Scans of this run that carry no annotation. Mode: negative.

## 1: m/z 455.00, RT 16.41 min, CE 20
455.28; 0.178
454.93; 1.000
434.89; 0.534
415.01; 0.440
411.16; 0.104
409.20; 0.437
394.92; 0.586
374.95; 0.430
370.89; 0.175
354.97; 0.379
351.00; 0.094
334.99; 0.172
331.01; 0.188
328.98; 0.142
327.11; 0.184
319.01; 0.110
314.99; 0.087
310.96; 0.553
308.88; 0.142
305.04; 0.191
303.00; 0.152
290.93; 0.126

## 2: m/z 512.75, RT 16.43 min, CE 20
512.92; 1.000
492.89; 0.369
472.91; 0.283
452.92; 0.356
432.91; 0.323
412.92; 0.169
408.94; 0.150
406.95; 0.113
404.97; 0.092
392.96; 0.077
388.99; 0.090
386.92; 0.108
385.01; 0.087
368.94; 0.217
366.95; 0.144
349.01; 0.131
343.00; 0.106
339.06; 0.077
329.00; 0.119
309.01; 0.102
303.28; 0.067
300.99; 0.094

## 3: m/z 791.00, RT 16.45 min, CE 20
790.84; 1.000
770.88; 0.618
731.39; 0.264
730.81; 0.271
670.90; 0.542
630.93; 0.319
626.87; 0.389
606.87; 0.306
604.95; 0.278
576.84; 0.250
566.93; 0.438
562.90; 0.243
560.90; 0.382
526.90; 0.271
492.26; 0.306
442.94; 0.271
432.89; 0.319
398.97; 0.333
395.03; 0.278
392.91; 0.340
345.03; 0.278
319.15; 0.229

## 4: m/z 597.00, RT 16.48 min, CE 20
596.91; 1.000
576.93; 0.345
556.91; 0.349
536.87; 0.378
516.91; 0.309
496.90; 0.518
489.01; 0.150
476.90; 0.257
456.94; 0.195
452.92; 0.323
450.91; 0.205
448.89; 0.150
432.91; 0.384
416.91; 0.173
412.90; 0.365
408.94; 0.156
392.93; 0.577
386.95; 0.163
372.96; 0.323
368.95; 0.150
367.01; 0.156
352.99; 0.166

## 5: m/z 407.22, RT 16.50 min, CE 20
407.20; 1.000
406.95; 0.518
387.19; 0.220
386.95; 0.202
369.00; 0.042
366.97; 0.280
361.00; 0.051
347.45; 0.050
346.95; 0.281
342.94; 0.049
339.02; 0.097
327.08; 0.121
320.96; 0.043
318.99; 0.103
307.00; 0.192
302.96; 0.096
300.98; 0.068
298.98; 0.102
283.00; 0.074
263.05; 0.042
259.01; 0.049
255.00; 0.054

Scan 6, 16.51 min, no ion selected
432.17; 1.000
406.29; 0.333

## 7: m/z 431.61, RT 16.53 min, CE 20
431.92; 1.000
412.41; 0.054
411.95; 0.348
391.93; 0.354
371.97; 0.252
367.96; 0.048
365.96; 0.049
363.98; 0.060
351.98; 0.287
350.93; 0.051
348.04; 0.067
344.00; 0.082
331.99; 0.162
327.98; 0.073
325.99; 0.055
323.99; 0.105
312.05; 0.093
307.99; 0.116
305.96; 0.092
304.00; 0.093
299.15; 0.074
155.04; 0.047

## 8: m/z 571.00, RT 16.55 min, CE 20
570.88; 1.000
550.87; 0.345
530.89; 0.431
510.86; 0.470
490.90; 0.496
470.91; 0.271
450.94; 0.384
444.91; 0.172
430.92; 0.168
422.99; 0.172
408.92; 0.159
406.94; 0.366
402.93; 0.172
386.91; 0.203
384.96; 0.293
378.93; 0.198
366.99; 0.319
354.95; 0.289
340.89; 0.409
334.99; 0.159
317.03; 0.224
315.04; 0.203

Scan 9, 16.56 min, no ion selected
496.60; 0.461
487.50; 0.923
433.29; 0.231
426.85; 1.000
408.86; 0.923

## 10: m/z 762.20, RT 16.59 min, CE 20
762.42; 0.068
761.85; 0.134
721.99; 0.049
717.39; 0.086
716.43; 1.000
681.92; 0.049
621.85; 0.047
615.89; 0.093
563.57; 0.049
561.50; 0.140
557.95; 0.047
537.88; 0.047
522.12; 0.064
514.08; 0.047
495.89; 0.054
469.94; 0.051
457.91; 0.064
406.25; 0.206
405.21; 0.208
388.23; 0.053
387.21; 0.047
374.02; 0.049

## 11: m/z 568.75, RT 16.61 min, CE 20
568.97; 1.000
548.92; 0.291
528.89; 0.329
508.86; 0.329
488.89; 0.418
468.93; 0.359
464.97; 0.224
448.89; 0.127
424.91; 0.236
420.94; 0.177
406.85; 0.127
404.90; 0.308
400.94; 0.143
395.05; 0.160
384.90; 0.553
364.99; 0.186
363.00; 0.152
357.02; 0.143
355.01; 0.152
345.01; 0.207
334.91; 0.118
325.04; 0.135

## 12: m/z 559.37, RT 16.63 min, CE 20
538.87; 0.752
518.88; 0.731
498.89; 0.835
478.90; 1.000
458.91; 0.897
454.86; 0.373
438.92; 0.862
418.89; 0.290
414.95; 0.614
410.98; 0.400
399.00; 0.449
394.96; 0.745
392.95; 0.317
374.93; 0.566
372.95; 0.310
354.96; 0.517
348.96; 0.283
346.99; 0.290
334.99; 0.607
330.99; 0.310
322.96; 0.283
303.09; 0.373

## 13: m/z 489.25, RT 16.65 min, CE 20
488.92; 1.000
468.93; 0.265
448.94; 0.274
428.91; 0.249
408.93; 0.234
401.01; 0.077
388.93; 0.186
385.02; 0.069
368.97; 0.152
364.96; 0.109
362.99; 0.114
358.93; 0.065
349.01; 0.109
344.93; 0.139
343.01; 0.065
340.99; 0.076
329.00; 0.063
320.95; 0.064
312.99; 0.089
305.03; 0.125
301.03; 0.065
298.95; 0.074

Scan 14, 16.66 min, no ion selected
789.40; 0.171
579.60; 0.343
523.20; 1.000
428.36; 0.143
407.05; 0.857

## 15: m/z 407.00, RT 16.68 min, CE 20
407.20; 1.000
406.93; 0.754
387.20; 0.370
386.93; 0.228
366.96; 0.377
361.02; 0.070
346.97; 0.344
345.04; 0.055
343.18; 0.061
342.94; 0.058
341.11; 0.078
339.16; 0.091
326.96; 0.199
322.99; 0.092
320.97; 0.072
319.00; 0.186
307.01; 0.197
302.95; 0.116
300.99; 0.056
282.91; 0.059
260.93; 0.073
254.99; 0.055

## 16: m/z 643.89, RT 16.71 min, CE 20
644.18; 0.425
643.87; 0.800
625.92; 0.225
623.95; 1.000
603.92; 0.513
584.05; 0.262
559.96; 0.250
544.00; 0.488
519.82; 0.413
517.95; 0.400
513.89; 0.700
491.89; 0.413
483.95; 0.337
475.97; 0.387
474.98; 0.213
459.88; 0.375
457.85; 0.550
454.04; 0.337
439.88; 0.213
405.00; 0.225
383.90; 0.300
358.00; 0.275

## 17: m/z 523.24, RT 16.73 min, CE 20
523.40; 0.602
522.90; 1.000
502.91; 0.539
482.92; 0.371
477.32; 0.117
462.93; 0.548
442.92; 0.419
435.00; 0.132
422.90; 0.323
418.95; 0.266
414.98; 0.147
405.18; 0.171
402.94; 0.308
394.93; 0.144
378.97; 0.596
358.97; 0.186
356.96; 0.177
354.97; 0.129
348.96; 0.195
339.05; 0.254
330.93; 0.132
319.02; 0.219

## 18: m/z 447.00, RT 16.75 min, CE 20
446.92; 1.000
426.88; 0.387
406.94; 0.312
401.05; 0.152
398.97; 0.054
386.98; 0.325
378.93; 0.085
366.91; 0.275
362.96; 0.086
358.99; 0.376
346.97; 0.147
345.11; 0.057
342.96; 0.150
341.00; 0.161
338.96; 0.092
326.99; 0.204
323.01; 0.211
320.93; 0.095
317.04; 0.224
302.94; 0.178
301.08; 0.054
282.96; 0.093

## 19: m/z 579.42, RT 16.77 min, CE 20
579.46; 1.000
559.05; 0.531
538.84; 0.354
518.89; 0.500
498.94; 0.406
478.97; 0.313
475.04; 0.385
438.89; 0.344
415.95; 0.281
414.98; 0.250
410.97; 0.313
407.00; 0.281
374.93; 0.250
368.15; 0.281
354.95; 0.406
351.01; 0.437
348.10; 0.281
347.02; 0.292
343.05; 0.250
311.02; 0.271
309.04; 0.364
297.21; 0.281

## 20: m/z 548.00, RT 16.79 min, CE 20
547.92; 1.000
527.90; 0.321
507.99; 0.156
487.93; 0.304
467.89; 0.274
462.10; 0.101
447.94; 0.359
430.85; 0.114
427.91; 0.245
419.89; 0.207
402.08; 0.203
379.91; 0.093
363.93; 0.266
359.94; 0.245
358.01; 0.093
352.17; 0.114
340.96; 0.089
336.11; 0.274
323.94; 0.240
322.04; 0.122
318.02; 0.304
315.96; 0.127

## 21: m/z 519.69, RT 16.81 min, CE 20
519.93; 1.000
499.97; 0.419
479.90; 0.346
473.19; 0.346
459.88; 0.404
439.95; 0.346
419.92; 0.121
413.96; 0.353
396.00; 0.287
395.05; 0.132
380.00; 0.243
375.97; 0.162
368.00; 0.132
360.01; 0.129
355.95; 0.202
352.98; 0.143
348.07; 0.232
336.02; 0.291
330.19; 0.125
316.00; 0.416
305.99; 0.132
113.04; 0.221

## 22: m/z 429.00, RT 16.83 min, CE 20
428.92; 1.000
408.90; 0.478
388.93; 0.419
368.94; 0.439
361.03; 0.061
348.96; 0.239
344.97; 0.091
342.96; 0.089
331.00; 0.069
329.00; 0.265
325.00; 0.172
323.01; 0.059
309.00; 0.206
305.00; 0.215
302.94; 0.273
300.96; 0.113
284.99; 0.073
280.99; 0.085
265.03; 0.113
244.95; 0.085
228.96; 0.061
193.05; 0.049

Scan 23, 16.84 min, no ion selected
513.20; 0.333
446.67; 0.583
427.14; 1.000
406.36; 0.417

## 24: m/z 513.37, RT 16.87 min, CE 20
513.32; 0.195
492.88; 0.300
472.87; 0.429
467.41; 0.238
452.91; 1.000
444.99; 0.186
432.93; 0.538
424.89; 0.400
412.90; 0.286
392.92; 0.229
389.00; 0.191
384.99; 0.214
368.98; 0.252
364.98; 0.319
352.96; 0.224
348.98; 0.591
346.98; 0.238
328.96; 0.395
326.98; 0.219
320.99; 0.181
309.00; 0.319
302.30; 0.262

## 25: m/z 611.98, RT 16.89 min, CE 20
611.89; 1.000
591.86; 0.322
571.92; 0.372
551.90; 0.402
531.91; 0.297
511.87; 0.222
491.88; 0.167
471.92; 0.255
465.91; 0.163
451.94; 0.301
447.94; 0.125
427.93; 0.226
423.89; 0.167
411.86; 0.226
407.95; 0.293
403.95; 0.226
401.94; 0.247
370.00; 0.201
354.04; 0.201
351.97; 0.180
330.00; 0.125
309.99; 0.146

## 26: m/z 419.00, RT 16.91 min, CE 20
418.95; 1.000
398.94; 0.372
378.95; 0.460
371.03; 0.044
358.94; 0.490
355.00; 0.100
338.96; 0.239
334.92; 0.065
332.97; 0.039
331.01; 0.124
329.07; 0.042
318.99; 0.290
316.95; 0.140
315.00; 0.172
313.01; 0.131
310.96; 0.112
299.00; 0.101
295.00; 0.059
290.95; 0.053
274.98; 0.099
255.01; 0.136
181.01; 0.040

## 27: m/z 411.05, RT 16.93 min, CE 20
410.93; 1.000
390.94; 0.418
370.92; 0.387
362.96; 0.050
350.95; 0.294
346.97; 0.048
342.97; 0.112
331.50; 0.049
330.99; 0.291
327.03; 0.076
324.97; 0.053
322.96; 0.081
310.97; 0.096
307.01; 0.115
304.99; 0.056
303.02; 0.106
300.94; 0.049
286.97; 0.053
280.90; 0.049
266.98; 0.083
256.94; 0.058
247.06; 0.059

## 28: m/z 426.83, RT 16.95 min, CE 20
426.91; 1.000
406.93; 0.440
387.16; 0.072
386.94; 0.381
366.95; 0.357
359.12; 0.179
346.96; 0.329
342.97; 0.098
340.95; 0.063
338.99; 0.076
327.00; 0.207
323.65; 0.074
321.02; 0.214
316.96; 0.118
307.02; 0.220
303.03; 0.183
301.01; 0.113
299.03; 0.061
282.95; 0.107
263.04; 0.074
243.10; 0.091
199.04; 0.076

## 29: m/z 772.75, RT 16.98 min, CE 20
772.86; 1.000
752.83; 0.315
692.92; 0.435
636.98; 0.306
588.90; 0.241
572.77; 0.259
568.89; 0.259
564.94; 0.296
552.90; 0.250
548.98; 0.444
546.93; 0.241
528.96; 0.370
508.98; 0.398
504.91; 0.231
498.93; 0.278
494.90; 0.444
460.95; 0.472
438.88; 0.250
428.94; 0.213
354.94; 0.222
349.10; 0.194
339.07; 0.250

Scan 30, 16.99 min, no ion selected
405.57; 1.000

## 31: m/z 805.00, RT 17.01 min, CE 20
804.79; 0.707
764.96; 0.466
744.88; 0.414
704.81; 0.483
684.89; 0.638
660.89; 0.689
560.82; 1.000
552.82; 0.379
525.14; 0.724
516.98; 0.396
500.97; 0.328
498.92; 0.362
496.91; 0.724
482.89; 0.414
476.10; 0.362
470.94; 0.345
440.91; 0.431
409.02; 0.310
396.91; 0.379
376.89; 0.379
303.10; 0.310
281.29; 0.638

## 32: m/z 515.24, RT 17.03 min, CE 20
515.13; 0.254
514.90; 1.000
494.94; 0.222
474.96; 0.317
454.89; 0.508
434.96; 0.484
428.98; 0.167
414.93; 0.437
396.90; 0.238
390.95; 0.317
387.41; 0.159
370.92; 0.341
368.93; 0.167
350.95; 0.460
340.95; 0.167
330.89; 0.270
323.95; 0.238
310.98; 0.246
307.04; 0.167
305.10; 0.190
303.00; 0.214
245.95; 0.167

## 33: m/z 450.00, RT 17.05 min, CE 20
450.14; 0.262
449.95; 1.000
429.87; 0.206
410.07; 0.243
390.56; 0.065
389.95; 0.178
362.00; 0.075
349.99; 0.150
345.96; 0.280
337.96; 0.093
334.09; 0.150
329.90; 0.168
326.16; 0.365
323.98; 0.187
321.96; 0.122
305.93; 0.131
305.04; 0.252
240.05; 0.075
213.07; 0.122
192.99; 0.907
192.50; 0.140
152.96; 0.056

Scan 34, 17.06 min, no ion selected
812.50; 0.500
789.80; 1.000

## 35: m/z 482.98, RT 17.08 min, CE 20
482.93; 0.500
464.72; 0.789
462.76; 1.000
442.90; 0.183
422.89; 0.085
420.74; 0.158
418.73; 0.364
404.82; 0.208
402.89; 0.080
398.90; 0.083
382.95; 0.113
378.93; 0.136
358.98; 0.176
342.98; 0.090
338.99; 0.610
334.96; 0.095
324.90; 0.075
318.99; 0.234
311.14; 0.088
301.04; 0.073
298.94; 0.244
294.94; 0.098

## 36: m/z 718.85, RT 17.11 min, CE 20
718.88; 1.000
698.53; 0.686
696.66; 0.294
678.61; 0.451
660.49; 0.392
514.93; 0.392
502.67; 0.647
501.06; 0.294
500.71; 0.255
474.99; 0.549
450.82; 0.333
443.06; 0.373
430.90; 0.490
426.96; 0.647
413.00; 0.235
410.88; 0.706
402.93; 0.255
396.98; 0.333
382.97; 0.412
341.04; 0.235
332.99; 0.471
283.16; 0.588

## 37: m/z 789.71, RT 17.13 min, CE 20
789.49; 0.053
751.49; 0.053
749.58; 0.175
731.41; 0.061
702.30; 1.000
562.62; 0.140
438.18; 0.737
437.36; 0.307
437.14; 0.307
436.12; 0.053
435.25; 0.228
420.20; 0.956
419.23; 0.895
418.14; 0.202
417.12; 0.377
334.91; 0.088
310.35; 0.158
283.23; 0.623
282.34; 0.211
281.18; 0.044
153.34; 0.079
153.00; 0.351

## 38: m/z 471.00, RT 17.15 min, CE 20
470.94; 1.000
450.96; 0.428
431.14; 0.154
430.85; 0.184
407.00; 0.128
402.91; 0.143
384.90; 0.117
370.91; 0.139
366.95; 0.549
363.00; 0.177
348.82; 0.786
346.95; 0.143
326.94; 0.199
323.01; 0.229
307.69; 0.105
307.03; 0.135
302.98; 0.135
299.01; 0.214
259.00; 0.214
239.01; 0.132
213.08; 0.143
111.13; 0.109

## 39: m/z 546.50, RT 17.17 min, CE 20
546.66; 1.000
528.68; 0.707
526.69; 0.530
510.65; 0.093
506.68; 0.198
488.77; 0.213
486.75; 0.190
466.89; 0.069
463.65; 0.069
462.99; 0.057
444.69; 0.069
422.72; 0.149
406.88; 0.087
378.99; 0.098
363.00; 0.069
344.76; 0.057
342.93; 0.067
323.01; 0.085
304.95; 0.080
299.05; 0.154
268.95; 0.057
227.05; 0.105

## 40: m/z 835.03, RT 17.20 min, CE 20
834.83; 0.803
814.88; 0.508
748.32; 0.574
626.94; 0.524
606.93; 0.606
546.89; 0.524
522.86; 0.558
518.85; 0.558
502.90; 0.656
482.96; 0.541
462.96; 0.721
440.94; 0.492
438.90; 0.639
438.21; 0.508
437.18; 1.000
419.14; 0.459
388.89; 0.836
383.01; 0.508
370.92; 0.541
303.19; 0.688
300.96; 0.738
283.34; 0.688

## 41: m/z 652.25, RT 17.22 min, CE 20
651.90; 0.903
631.83; 0.323
616.54; 0.677
614.61; 0.581
567.95; 0.258
523.95; 0.677
490.10; 0.387
467.90; 0.581
448.05; 0.290
425.09; 0.258
403.99; 0.258
399.98; 0.194
376.90; 0.516
372.96; 0.709
371.99; 0.581
363.73; 0.226
360.76; 1.000
359.03; 0.194
354.98; 0.323
353.97; 0.258
331.92; 0.194
211.08; 0.194

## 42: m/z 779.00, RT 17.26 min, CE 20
778.85; 1.000
761.25; 0.710
691.00; 0.474
638.93; 0.368
616.89; 0.290
578.92; 0.368
548.97; 0.474
532.85; 0.316
522.98; 0.316
477.10; 0.474
473.00; 0.316
435.01; 0.395
402.86; 0.263
388.91; 0.263
384.88; 0.263
379.00; 0.316
376.85; 0.316
360.96; 0.290
351.02; 0.263
338.94; 0.368
322.96; 0.631
309.15; 0.947

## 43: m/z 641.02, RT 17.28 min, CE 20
641.18; 0.215
640.90; 1.000
560.92; 0.287
556.87; 0.263
512.90; 0.215
476.91; 0.426
456.93; 0.278
424.93; 0.215
416.94; 0.411
414.97; 0.244
412.93; 0.244
392.98; 0.387
372.96; 0.330
364.96; 0.292
362.95; 0.215
356.92; 0.268
355.06; 0.211
344.95; 0.244
344.10; 0.273
340.99; 0.302
325.04; 0.239
322.97; 0.230

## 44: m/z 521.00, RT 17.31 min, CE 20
520.91; 1.000
502.81; 0.257
500.93; 0.517
480.93; 0.249
460.90; 0.177
436.96; 0.151
420.91; 0.177
416.92; 0.174
412.80; 0.302
396.94; 0.223
376.95; 0.317
374.88; 0.143
372.96; 0.200
356.94; 0.166
352.81; 0.306
351.01; 0.249
336.95; 0.147
328.96; 0.189
318.96; 0.238
316.97; 0.170
313.01; 0.283
309.06; 0.185

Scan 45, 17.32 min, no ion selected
701.64; 1.000

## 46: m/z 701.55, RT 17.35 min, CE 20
701.41; 0.306
683.76; 0.806
680.92; 0.389
665.57; 0.472
655.50; 0.333
651.55; 0.583
633.80; 0.889
537.85; 0.583
499.83; 0.361
497.90; 0.583
487.85; 0.583
477.84; 0.389
456.87; 0.250
455.98; 0.389
454.90; 0.278
438.99; 0.278
438.00; 0.333
381.03; 0.389
358.90; 1.000
323.90; 0.333
322.86; 0.611
283.26; 0.500

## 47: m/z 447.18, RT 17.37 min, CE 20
446.92; 1.000
428.95; 0.077
426.89; 0.217
406.91; 0.262
400.79; 0.097
386.98; 0.144
366.98; 0.257
358.99; 0.090
354.81; 0.126
346.90; 0.158
345.06; 0.065
342.99; 0.133
338.99; 0.068
323.00; 0.321
319.03; 0.115
305.15; 0.065
304.98; 0.221
302.99; 0.235
300.94; 0.086
283.02; 0.083
262.95; 0.077
116.90; 0.072

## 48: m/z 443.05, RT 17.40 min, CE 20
442.91; 0.906
424.94; 0.060
422.92; 0.262
402.92; 0.284
382.95; 0.156
374.89; 0.058
362.94; 0.180
360.94; 0.070
356.92; 0.065
352.80; 1.000
343.00; 0.100
341.00; 0.138
338.96; 0.110
323.01; 0.061
320.97; 0.073
318.96; 0.207
316.98; 0.104
315.05; 0.118
298.94; 0.146
292.82; 0.057
278.95; 0.065
251.00; 0.058

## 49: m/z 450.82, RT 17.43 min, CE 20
450.92; 1.000
432.91; 0.210
430.91; 0.312
414.74; 0.265
410.91; 0.207
390.92; 0.254
386.96; 0.099
370.98; 0.245
366.95; 0.111
362.92; 0.087
352.97; 0.087
346.97; 0.283
326.98; 0.402
324.93; 0.102
319.00; 0.160
311.04; 0.085
307.00; 0.329
305.01; 0.105
303.05; 0.137
298.96; 0.175
266.99; 0.111
263.00; 0.085

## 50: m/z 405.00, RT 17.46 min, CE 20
404.93; 1.000
386.96; 0.068
384.96; 0.279
364.95; 0.235
359.00; 0.067
344.95; 0.215
340.96; 0.091
325.01; 0.216
320.98; 0.150
316.95; 0.093
304.99; 0.148
302.97; 0.055
300.96; 0.121
298.98; 0.118
297.14; 0.064
281.05; 0.189
260.97; 0.188
254.96; 0.114
240.99; 0.084
186.14; 0.207
172.11; 0.227
167.15; 0.072

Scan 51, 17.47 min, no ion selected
447.60; 1.000

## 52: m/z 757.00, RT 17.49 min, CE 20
756.85; 1.000
716.81; 0.227
696.85; 0.273
692.86; 0.212
686.95; 0.273
676.82; 0.197
636.92; 0.250
632.90; 0.273
616.79; 0.220
586.90; 0.250
532.95; 0.220
528.89; 0.318
526.97; 0.242
514.89; 0.212
512.94; 0.227
486.93; 0.258
466.95; 0.220
452.89; 0.326
425.01; 0.235
353.10; 0.250
344.85; 0.205
325.00; 0.295

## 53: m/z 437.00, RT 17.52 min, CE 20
436.90; 1.000
418.91; 0.160
416.92; 0.325
396.91; 0.237
376.92; 0.158
372.98; 0.133
368.98; 0.075
356.95; 0.258
352.99; 0.118
336.96; 0.145
332.98; 0.310
330.94; 0.081
316.97; 0.128
312.99; 0.294
311.10; 0.097
308.99; 0.106
306.90; 0.092
305.00; 0.142
292.98; 0.121
272.99; 0.132
266.96; 0.098
185.04; 0.091

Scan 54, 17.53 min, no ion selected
411.15; 1.000

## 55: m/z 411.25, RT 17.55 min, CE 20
411.37; 0.286
410.93; 1.000
392.99; 0.069
390.92; 0.546
370.97; 0.351
367.05; 0.069
350.94; 0.359
348.90; 0.080
347.00; 0.073
330.95; 0.332
326.99; 0.080
314.99; 0.069
306.93; 0.225
302.98; 0.130
287.01; 0.118
279.02; 0.092
268.93; 0.160
267.04; 0.107
221.02; 0.156
180.96; 0.076
171.09; 0.115
153.00; 0.183

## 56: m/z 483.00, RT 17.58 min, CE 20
482.93; 1.000
465.07; 0.094
462.89; 0.183
442.91; 0.244
422.93; 0.146
418.94; 0.143
402.96; 0.326
398.96; 0.089
382.98; 0.205
378.95; 0.222
374.89; 0.096
361.01; 0.116
358.98; 0.417
339.01; 0.447
330.98; 0.136
321.02; 0.091
318.97; 0.373
316.96; 0.089
315.01; 0.094
310.97; 0.153
299.01; 0.316
290.92; 0.089

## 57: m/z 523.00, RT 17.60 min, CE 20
522.89; 1.000
502.89; 0.360
482.89; 0.132
462.89; 0.228
442.90; 0.195
418.92; 0.135
414.79; 0.114
403.06; 0.072
398.91; 0.294
383.00; 0.102
378.96; 0.219
358.95; 0.120
352.97; 0.165
348.96; 0.078
339.03; 0.084
334.93; 0.069
329.01; 0.066
322.99; 0.087
314.92; 0.138
300.97; 0.072
271.14; 0.153
225.05; 0.060

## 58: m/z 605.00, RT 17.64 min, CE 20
604.88; 1.000
586.93; 0.182
584.91; 0.233
524.95; 0.139
480.90; 0.206
460.93; 0.254
456.91; 0.110
440.91; 0.332
420.95; 0.166
410.94; 0.110
400.99; 0.131
396.99; 0.179
392.92; 0.171
390.92; 0.126
380.94; 0.233
376.91; 0.152
375.01; 0.115
357.00; 0.182
352.92; 0.163
337.00; 0.110
317.00; 0.123
315.05; 0.144

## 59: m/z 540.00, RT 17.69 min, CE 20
539.95; 1.000
522.08; 0.133
519.86; 0.202
499.89; 0.113
481.83; 0.167
479.90; 0.256
459.98; 0.172
435.89; 0.108
419.90; 0.177
399.95; 0.128
396.00; 0.182
375.92; 0.138
368.12; 0.148
366.06; 0.113
355.94; 0.207
327.00; 0.108
325.03; 0.123
316.94; 0.236
314.96; 0.148
306.91; 0.103
303.02; 0.118
242.99; 0.118

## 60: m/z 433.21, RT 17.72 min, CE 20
432.93; 0.545
414.90; 0.073
412.92; 0.204
392.96; 0.250
372.95; 0.187
366.93; 0.054
352.93; 0.122
348.93; 0.042
344.96; 0.119
332.92; 0.049
328.95; 0.172
326.98; 0.065
310.95; 0.087
308.96; 0.153
306.95; 0.110
288.97; 0.114
269.00; 0.080
214.15; 1.000
175.05; 0.048
172.50; 0.053
172.11; 0.772
156.05; 0.056

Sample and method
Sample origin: Mus musculus
Instrument: ABI Sciex 5500 QTrap
Genotype: wild type
Method: precursor scan 283, negative mode, C18
Material: embryonic eye lens
Time: embryonic day 18.5
Run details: chromatography: Reversed phase; Thermo Accucore C18 (100 x 4.6mm, 2um); sample source: Eye lens tissue
Data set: Deficiency in glutathione peroxidase 4 (GPX4) results in abnormal lens development and newborn cataract
